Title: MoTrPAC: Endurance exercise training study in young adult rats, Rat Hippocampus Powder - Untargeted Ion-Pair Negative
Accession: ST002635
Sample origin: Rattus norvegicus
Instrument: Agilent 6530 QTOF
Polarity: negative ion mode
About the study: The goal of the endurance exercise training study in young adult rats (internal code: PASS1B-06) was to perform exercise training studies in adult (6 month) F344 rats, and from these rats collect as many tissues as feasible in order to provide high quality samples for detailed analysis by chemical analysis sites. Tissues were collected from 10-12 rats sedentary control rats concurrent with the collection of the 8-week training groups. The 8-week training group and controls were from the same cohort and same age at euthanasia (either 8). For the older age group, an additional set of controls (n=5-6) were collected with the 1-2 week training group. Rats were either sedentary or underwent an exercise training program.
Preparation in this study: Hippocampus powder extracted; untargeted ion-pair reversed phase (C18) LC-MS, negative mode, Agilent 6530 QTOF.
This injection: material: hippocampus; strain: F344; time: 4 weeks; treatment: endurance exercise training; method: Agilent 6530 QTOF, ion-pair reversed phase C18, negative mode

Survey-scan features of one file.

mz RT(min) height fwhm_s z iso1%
408.988 2.06 1.1e3 6 - -
561.003 2.06 1.1e3 14 - -
648.988 2.06 9.9e2 7 - -
479.008 2.07 1.8e3 10 - -
374.992 2.07 1.3e3 21 - -
250.972 2.07 1.2e3 11 - -
714.956 2.07 1.0e3 12 - -
474.972 2.09 1.4e3 7 - -
638.973 2.09 1.2e3 7 - -
338.086 2.11 1.0e3 8 - -
180.067 2.16 3.1e3 8 - -
420.059 2.16 1.3e3 10 - -
491.136 2.19 2.6e3 9 - -
486.221 2.19 2.2e3 5 - -
333.144 2.19 2.0e3 7 - -
562.206 2.19 1.3e3 10 - -
568.225 2.19 1.3e3 7 - -
152.030 2.19 1.3e3 16 - -
415.150 2.19 1.3e3 8 - -
580.162 2.19 1.2e3 7 - -
497.151 2.19 1.1e3 9 - -
470.056 2.21 1.9e3 26 - -
250.952 2.21 1.5e3 9 - -
530.186 2.21 1.5e3 7 - -
236.005 2.21 1.4e3 12 - -
480.202 2.21 1.4e3 12 - -
594.230 2.21 1.0e3 4 - -
409.130 2.22 2.1e3 10 - -
325.041 2.22 1.7e3 10 - -
644.208 2.22 1.1e3 9 - -
547.147 2.24 1.0e3 20 - -
216.854 2.26 1.9e3 14 - -
552.058 2.26 1.7e3 27 - -
710.044 2.26 1.2e3 18 - -
374.992 2.26 1.1e3 8 - -
446.067 2.26 1.0e3 22 - -
1079.943 2.27 3.7e3 6 - -
1062.021 2.27 3.5e3 6 - -
452.083 2.27 2.2e3 27 - -
556.972 2.27 1.7e3 7 - -
1072.034 2.27 1.6e3 7 - -
458.102 2.27 1.4e3 9 - -
539.000 2.27 1.2e3 6 - -
735.091 2.27 9.0e2 4 - -
370.080 2.29 2.0e3 23 - -
464.037 2.29 1.4e3 18 - -
616.090 2.29 1.2e3 9 - -
528.066 2.29 1.1e3 21 - -
610.072 2.29 1.1e3 10 - -
299.006 2.29 1.1e3 5 - -
692.071 2.29 9.7e2 7 - -
781.116 2.31 1.5e3 13 - -
611.179 2.31 1.1e3 20 - -
621.128 2.31 1.1e3 20 - -
558.077 2.31 1.1e3 7 - -
529.176 2.32 2.0e3 22 - -
376.098 2.32 1.4e3 18 - -
447.172 2.34 2.6e3 18 - -
424.135 2.34 2.3e3 8 - -
288.077 2.34 1.6e3 19 - -
705.132 2.34 1.6e3 15 - -
623.132 2.34 1.5e3 22 - -
628.042 2.34 1.5e3 32 - -
500.125 2.34 1.3e3 13 - -
388.051 2.34 1.1e3 16 - -
783.110 2.34 1.0e3 13 - -
763.144 2.34 9.9e2 11 - -
436.243 2.36 4.0e3 7 - -
512.227 2.36 3.4e3 9 - -
567.190 2.36 2.0e3 9 - -
459.127 2.36 1.8e3 13 - -
595.338 2.36 1.4e3 8 - -
588.209 2.36 1.2e3 6 - -
747.306 2.36 1.2e3 6 - -
722.264 2.36 1.1e3 6 - -
377.122 2.36 1.1e3 5 - -
677.342 2.36 1.0e3 6 - -
453.192 2.36 9.7e2 5 - -
518.245 2.37 3.8e3 7 1 26
625.201 2.37 3.8e3 10 - -
441.153 2.37 3.7e3 12 - -
430.224 2.37 3.6e3 7 1 33
289.184 2.37 3.4e3 6 - -
365.169 2.37 3.1e3 9 - -
631.221 2.37 3.1e3 9 1 30
594.230 2.37 2.9e3 8 - -
696.273 2.37 2.5e3 8 - -
583.300 2.37 2.4e3 6 - -
541.129 2.37 2.3e3 10 - -
589.319 2.37 2.2e3 5 - -
600.250 2.37 2.1e3 10 - -
130.087 2.37 2.1e3 13 - -
714.246 2.37 2.1e3 8 - -
555.235 2.37 2.0e3 8 - -
494.106 2.37 2.0e3 10 - -
665.303 2.37 1.9e3 6 - -
612.201 2.37 1.9e3 10 - -
110.025 2.37 1.8e3 12 - -
489.138 2.37 1.7e3 12 - -
540.042 2.37 1.6e3 14 - -
725.176 2.37 1.5e3 10 - -
524.265 2.37 1.5e3 7 - -
778.280 2.37 1.4e3 7 - -
618.223 2.37 1.4e3 6 - -
683.276 2.37 1.3e3 6 - -
607.290 2.37 1.3e3 5 - -
796.252 2.37 1.3e3 7 - -
536.218 2.37 1.2e3 7 - -
454.216 2.37 1.2e3 5 - -
858.208 2.37 1.1e3 8 - -
852.192 2.37 1.1e3 8 - -
428.075 2.37 1.1e3 8 - -
752.216 2.37 1.1e3 7 - -
651.191 2.37 9.9e2 7 - -
601.265 2.37 9.8e2 5 - -
543.124 2.37 9.2e2 9 - -
845.145 2.37 8.9e2 9 - -
402.159 2.39 3.2e3 9 - -
702.292 2.39 3.1e3 8 1 53
523.156 2.39 2.8e3 13 - -
512.080 2.39 2.4e3 13 - -
212.091 2.39 2.1e3 18 - -
530.198 2.39 2.0e3 6 - -
543.198 2.39 2.0e3 9 - -
565.186 2.39 2.0e3 9 - -
649.194 2.39 2.0e3 10 - -
671.322 2.39 1.8e3 7 - -
564.186 2.39 1.8e3 8 - -
442.263 2.39 1.8e3 7 - -
720.265 2.39 1.7e3 7 - -
559.159 2.39 1.6e3 7 - -
699.115 2.39 1.6e3 13 - -
694.206 2.39 1.4e3 18 - -
827.214 2.39 1.4e3 6 - -
718.254 2.39 1.3e3 6 - -
713.222 2.39 1.3e3 10 - -
708.312 2.39 1.3e3 6 - -
448.192 2.39 1.3e3 5 - -
878.252 2.39 1.2e3 8 - -
683.116 2.39 1.2e3 10 - -
111.021 2.39 1.2e3 7 - -
716.245 2.39 1.2e3 5 - -
784.297 2.39 1.2e3 6 - -
517.142 2.39 1.1e3 8 - -
132.924 2.39 1.1e3 31 - -
436.095 2.39 1.1e3 7 - -
656.174 2.39 1.1e3 8 - -
815.265 2.39 1.1e3 6 - -
789.207 2.39 1.0e3 5 - -
688.185 2.39 1.0e3 16 - -
765.279 2.39 1.0e3 6 - -
855.371 2.39 1.0e3 4 - -
423.082 2.39 9.9e2 14 - -
555.131 2.39 9.8e2 15 - -
707.127 2.39 9.5e2 10 - -
544.141 2.39 9.2e2 8 - -
359.150 2.41 3.9e3 8 - -
478.142 2.41 3.6e3 14 - -
643.173 2.41 3.0e3 10 - -
558.163 2.41 2.3e3 7 - -
487.089 2.41 2.2e3 9 - -
605.158 2.41 2.1e3 11 - -
572.101 2.41 2.0e3 12 - -
701.091 2.41 1.9e3 6 - -
663.189 2.41 1.8e3 7 - -
676.233 2.41 1.8e3 9 - -
647.181 2.41 1.7e3 8 - -
707.198 2.41 1.4e3 9 - -
809.249 2.41 1.3e3 9 - -
490.098 2.41 1.3e3 12 - -
523.056 2.41 1.2e3 9 - -
849.348 2.41 1.0e3 5 - -
430.077 2.42 3.1e3 12 - -
134.047 2.42 2.1e3 13 - -
662.186 2.42 2.0e3 9 - -
560.150 2.42 1.7e3 11 - -
645.170 2.42 1.6e3 9 - -
432.073 2.42 1.6e3 11 - -
707.206 2.42 1.4e3 9 - -
626.205 2.42 1.2e3 8 - -
514.075 2.42 1.2e3 13 - -
591.118 2.42 1.2e3 10 - -
738.173 2.42 1.1e3 11 - -
412.110 2.42 1.1e3 9 - -
801.164 2.42 9.9e2 10 - -
776.211 2.42 9.3e2 12 - -
359.003 2.44 3.7e3 17 - -
554.128 2.44 3.3e3 13 - -
472.125 2.44 3.1e3 11 1 33
360.999 2.44 2.5e3 15 - -
117.929 2.44 1.7e3 19 - -
407.068 2.44 1.5e3 15 - -
617.107 2.44 1.4e3 15 - -
114.935 2.44 1.3e3 26 - -
687.155 2.44 1.2e3 10 - -
429.049 2.44 1.1e3 14 - -
484.162 2.44 1.1e3 12 - -
729.180 2.44 1.1e3 6 - -
509.113 2.46 3.5e3 12 1 27
325.065 2.46 2.8e3 12 - -
546.042 2.46 2.0e3 24 - -
543.051 2.46 2.0e3 13 - -
99.926 2.46 1.6e3 22 - -
342.987 2.46 1.5e3 5 - -
494.111 2.46 1.5e3 12 - -
585.103 2.46 1.3e3 8 - -
652.093 2.46 1.2e3 6 - -
612.042 2.46 1.1e3 13 - -
443.002 2.46 1.0e3 9 - -
347.047 2.46 1.0e3 12 - -
618.060 2.46 9.9e2 6 - -
760.151 2.46 9.8e2 8 - -
594.082 2.46 8.9e2 14 - -
576.110 2.47 2.8e3 10 1 34
401.051 2.47 2.3e3 17 - -
560.146 2.47 1.5e3 7 - -
565.033 2.47 1.4e3 11 - -
536.060 2.47 1.3e3 15 - -
585.096 2.47 1.3e3 10 - -
100.934 2.47 1.2e3 16 - -
441.006 2.49 2.1e3 16 - -
523.006 2.49 1.7e3 14 - -
658.108 2.49 1.4e3 5 - -
592.079 2.49 1.2e3 15 - -
582.132 2.49 1.2e3 6 - -
692.052 2.49 1.2e3 8 - -
698.077 2.49 9.9e2 9 - -
423.034 2.51 2.3e3 12 - -
483.054 2.51 1.5e3 14 - -
581.018 2.51 1.2e3 8 - -
616.083 2.51 1.2e3 8 - -
1041.045 2.51 1.1e3 14 - -
505.037 2.52 2.7e3 10 - -
516.992 2.52 1.6e3 9 - -
115.921 2.52 1.4e3 12 - -
634.055 2.52 1.2e3 6 - -
550.056 2.52 9.0e2 18 - -
499.019 2.54 1.1e3 7 - -
416.017 2.54 1.0e3 10 - -
559.041 2.54 9.3e2 11 - -
548.039 2.54 9.2e2 8 - -
374.993 2.56 1.4e3 15 - -
299.006 2.56 1.2e3 9 - -
966.002 2.56 1.1e3 10 - -
592.941 2.56 1.0e3 13 - -
632.958 2.56 9.9e2 11 - -
141.017 2.56 9.7e2 32 - -
654.945 2.56 9.3e2 19 - -
1039.935 2.56 9.0e2 24 - -
638.971 2.57 2.3e3 16 - -
217.004 2.57 2.3e3 20 - -
381.009 2.57 2.0e3 17 - -
480.985 2.57 1.8e3 19 - -
558.966 2.59 1.6e3 17 - -
456.992 2.59 1.3e3 8 - -
614.922 2.59 1.3e3 19 - -
476.964 2.59 1.2e3 19 - -
234.976 2.59 1.0e3 18 - -
636.969 2.59 1.0e3 6 - -
525.000 2.59 9.9e2 8 - -
774.915 2.59 9.6e2 15 - -
698.925 2.59 9.0e2 6 - -
611.923 2.59 8.8e2 17 - -
463.011 2.61 2.3e3 19 - -
620.997 2.61 1.3e3 21 - -
738.956 2.61 1.3e3 11 - -
662.984 2.61 1.2e3 14 - -
482.982 2.61 1.2e3 8 - -
398.982 2.61 1.2e3 12 - -
856.922 2.61 1.1e3 8 - -
538.996 2.62 2.2e3 16 - -
656.961 2.62 1.1e3 11 - -
576.942 2.62 1.0e3 20 - -
392.965 2.62 9.8e2 20 - -
130.945 2.64 3.4e3 5 - -
545.013 2.64 2.0e3 12 - -
474.969 2.64 1.9e3 16 - -
656.950 2.64 1.3e3 20 - -
703.002 2.64 1.3e3 6 - -
720.973 2.64 1.2e3 18 - -
580.988 2.64 1.2e3 13 - -
732.931 2.64 1.1e3 11 - -
529.921 2.64 9.6e2 17 - -
714.957 2.66 1.0e3 11 - -
616.917 2.67 1.3e3 19 - -
674.946 2.67 9.7e2 19 - -
556.971 2.69 2.8e3 21 - -
744.938 2.69 9.1e2 16 - -
618.915 2.71 8.9e2 5 - -
216.854 2.74 2.5e3 22 - -
498.981 2.74 1.4e3 19 - -
456.996 2.74 1.3e3 20 - -
598.905 2.77 1.1e3 9 - -
574.948 2.86 1.4e3 17 - -
580.982 2.87 1.3e3 17 - -
422.997 2.87 9.6e2 8 - -
129.061 3.06 1.3e3 13 - -
516.952 3.12 1.2e3 24 - -
598.956 3.16 1.4e3 23 - -
614.918 3.16 8.9e2 19 - -
538.997 3.17 1.3e3 16 - -
640.953 3.22 9.4e2 14 - -
654.837 3.22 8.9e2 11 - -
392.965 3.24 9.9e2 12 - -
422.999 3.24 8.9e2 27 - -
966.001 3.24 8.8e2 33 - -
374.992 3.25 1.0e3 27 - -
511.952 3.25 8.8e2 16 - -
674.945 3.27 9.9e2 19 - -
658.936 3.27 9.3e2 14 - -
592.938 3.30 8.8e2 15 - -
498.983 3.34 1.1e3 31 - -
159.940 3.35 1.0e3 30 - -
299.006 3.39 9.6e2 31 - -
118.926 3.39 9.4e2 11 - -
480.984 3.44 1.0e3 14 - -
574.949 3.45 9.0e2 30 - -
516.957 3.50 1.5e3 4 - -
580.987 3.52 1.2e3 9 - -
1079.941 3.57 1.4e3 25 - -
117.929 3.57 1.0e3 6 - -
522.061 3.59 9.9e2 4 - -
436.109 3.60 1.4e3 10 - -
515.044 3.62 1.0e3 13 - -
535.154 3.64 1.2e3 6 - -
349.019 3.65 1.6e3 21 - -
98.026 3.65 1.5e3 5 - -
478.099 3.69 1.7e3 13 - -
228.961 3.69 1.1e3 17 - -
227.961 3.70 3.1e3 21 - -
185.971 3.70 1.5e3 6 - -
165.960 3.70 1.2e3 15 - -
315.081 3.72 2.6e3 24 - -
293.098 3.72 1.8e3 6 - -
346.011 3.72 1.2e3 20 - -
133.925 3.74 1.1e3 12 - -
246.973 3.75 3.4e3 22 - -
617.098 3.75 9.8e2 25 - -
100.934 3.77 3.6e3 15 - -
184.972 3.79 3.9e3 16 - -
181.976 3.79 1.5e3 11 - -
243.977 3.80 1.2e3 16 - -
133.923 3.80 1.2e3 17 - -
267.073 3.82 1.6e3 16 - -
213.965 3.82 9.3e2 9 - -
337.063 3.84 1.3e3 26 - -
515.046 3.92 1.5e3 15 - -
678.064 3.92 1.3e3 24 1 34
534.019 3.92 9.4e2 14 - -
353.029 3.94 1.8e3 10 - -
516.048 3.94 1.1e3 8 - -
522.062 3.95 1.1e3 10 - -
718.019 3.97 1.3e3 12 1 69
537.025 3.97 1.2e3 9 - -
885.045 3.97 8.8e2 7 - -
907.025 3.99 1.1e3 10 - -
538.031 3.99 1.0e3 7 - -
346.013 3.99 9.8e2 6 - -
706.062 3.99 9.3e2 8 - -
722.029 4.00 1.0e3 12 - -
931.015 4.00 9.9e2 5 1 46
906.026 4.00 9.7e2 6 - -
700.045 4.02 1.1e3 17 1 52
429.138 4.05 1.2e3 8 - -
130.944 4.07 1.2e3 7 - -
1038.934 4.07 9.9e2 12 1 58
199.852 4.09 1.1e3 11 - -
217.004 4.10 1.1e3 6 - -
117.929 4.10 1.0e3 13 - -
529.927 4.10 9.1e2 9 - -
1037.931 4.12 2.7e3 23 - -
158.939 4.14 3.3e3 9 - -
1079.942 4.14 1.4e3 21 1 65
134.895 4.14 9.7e2 6 - -
216.854 4.15 1.5e3 11 - -
415.121 4.22 1.8e3 10 1 23
698.213 4.24 1.3e3 8 1 50
442.069 4.24 1.2e3 16 - -
639.974 4.24 9.0e2 10 - -
317.979 4.29 1.1e3 15 - -
436.052 4.30 4.0e3 9 1 13
125.966 4.30 3.6e3 9 - -
320.988 4.30 2.0e3 11 - -
322.982 4.30 1.0e3 9 - -
622.001 4.30 1.0e3 12 - -
113.927 4.30 9.1e2 7 - -
100.934 4.32 3.5e3 9 - -
133.924 4.34 1.2e3 12 - -
131.916 4.34 9.0e2 13 - -
1033.987 4.37 1.4e3 29 - -
318.987 4.37 1.1e3 13 - -
309.031 4.37 1.1e3 15 - -
303.015 4.39 9.9e2 12 - -
365.136 4.45 1.4e3 12 - -
498.173 4.47 2.2e3 11 - -
201.958 4.60 9.7e2 14 - -
199.852 4.62 1.3e3 11 - -
216.854 4.62 1.0e3 19 - -
1040.039 4.67 2.2e3 125 - -
1038.932 4.67 1.1e3 28 - -
